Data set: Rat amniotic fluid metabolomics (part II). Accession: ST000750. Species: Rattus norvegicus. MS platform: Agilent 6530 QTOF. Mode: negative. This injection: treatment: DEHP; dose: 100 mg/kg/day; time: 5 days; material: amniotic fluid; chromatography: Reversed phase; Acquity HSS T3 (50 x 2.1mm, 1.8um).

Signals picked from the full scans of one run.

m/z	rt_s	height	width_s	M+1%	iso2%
371.172	1356	2.1e3	3	-	-
287.222	1356	2.0e3	3	-	-
643.379	1356	2.0e3	3	35	-
371.235	1356	2.0e3	6	-	-
313.170	1356	1.7e3	6	-	-
542.335	1356	1.3e3	3	35	47
507.145	1356	1.0e3	6	-	-
248.962	1357	2.2e3	197	-	-
445.210	1357	2.1e3	18	-	-
201.888	1357	9.6e2	6	-	-
474.206	1357	9.4e2	9	-	-
173.927	1358	3.6e3	13	-	-
752.469	1358	1.3e3	3	-	-
182.900	1358	1.1e3	13	-	-
192.928	1358	2.1e3	80	-	-
498.190	1358	1.8e3	3	34	-
171.139	1358	1.2e3	11	-	-
138.894	1358	1.2e3	3	-	-
469.267	1358	1.1e3	14	-	-
455.251	1358	1.1e3	16	-	-
548.297	1359	4.4e3	3	26	-
587.507	1359	4.4e3	3	40	-
698.322	1359	4.2e3	3	-	-
255.231	1359	3.4e3	10	-	-
704.336	1359	3.4e3	3	-	-
309.203	1359	3.1e3	4	-	-
626.321	1359	2.9e3	3	-	-
573.490	1359	2.8e3	3	47	-
370.145	1359	2.3e3	5	-	-
766.306	1359	2.3e3	2	44	-
414.170	1359	1.9e3	6	-	-
580.235	1359	1.7e3	2	45	-
315.235	1359	1.6e3	2	-	-
610.270	1359	1.5e3	2	-	-
628.315	1359	1.3e3	2	-	-
834.292	1359	1.3e3	2	-	-
491.354	1359	1.0e3	4	50	-
812.453	1359	1.0e3	8	-	-
654.308	1359	3.7e3	3	50	-
640.293	1359	2.3e3	4	56	-
610.371	1359	1.8e3	2	-	-
414.174	1359	1.7e3	4	-	-
341.270	1359	1.6e3	5	-	-
508.336	1359	1.4e3	3	-	-
530.322	1359	1.3e3	4	50	-
694.305	1359	1.2e3	2	-	-
618.374	1359	1.1e3	4	-	-
834.533	1359	1.1e3	3	68	-
439.340	1359	1.0e3	6	-	-
918.585	1360	2.2e3	2	54	-
507.304	1360	9.3e2	3	-	-
739.413	1360	5.0e3	2	46	-
783.419	1360	4.9e3	3	40	-
525.177	1360	4.8e3	4	32	-
655.471	1360	4.6e3	3	-	-
747.374	1360	3.6e3	2	-	-
299.257	1360	3.2e3	3	-	-
447.153	1360	2.9e3	3	-	-
455.110	1360	2.6e3	3	-	-
593.165	1360	2.1e3	3	-	-
531.194	1360	2.0e3	4	28	-
464.197	1360	1.9e3	4	-	-
742.433	1360	1.3e3	3	-	-
755.399	1360	1.0e3	2	-	-
751.375	1360	1.0e3	4	-	-
830.530	1360	9.5e2	2	-	-
481.166	1361	4.4e3	3	41	-
759.410	1361	3.8e3	4	43	29
745.441	1361	3.3e3	3	50	-
826.596	1361	3.3e3	3	62	-
448.139	1361	2.9e3	2	-	-
490.161	1361	1.8e3	7	-	-
472.156	1361	1.7e3	5	-	-
730.398	1361	1.7e3	2	-	-
473.159	1361	1.6e3	11	-	-
715.416	1361	4.7e3	2	41	-
439.207	1361	4.2e3	3	24	-
422.133	1361	4.1e3	3	-	-
714.397	1361	3.7e3	3	-	-
501.183	1361	3.6e3	4	-	-
733.404	1361	2.7e3	3	-	-
723.370	1361	2.5e3	3	-	-
423.152	1361	2.1e3	4	-	-
991.633	1361	1.6e3	2	-	-
993.643	1361	1.5e3	2	-	-
507.186	1361	1.0e3	4	-	-
451.164	1362	4.0e3	4	-	-
441.137	1362	3.2e3	4	-	-
401.289	1362	3.0e3	3	-	-
431.105	1362	2.7e3	3	-	-
709.402	1362	2.7e3	3	-	-
690.397	1362	2.4e3	2	-	-
433.101	1362	2.0e3	2	-	-
701.373	1362	2.0e3	2	-	-
692.430	1362	1.6e3	4	-	-
569.168	1362	1.6e3	4	-	-
401.162	1362	1.2e3	4	-	-
478.177	1362	1.2e3	4	-	-
459.234	1362	1.0e3	4	-	-
563.141	1362	1.0e3	3	-	-
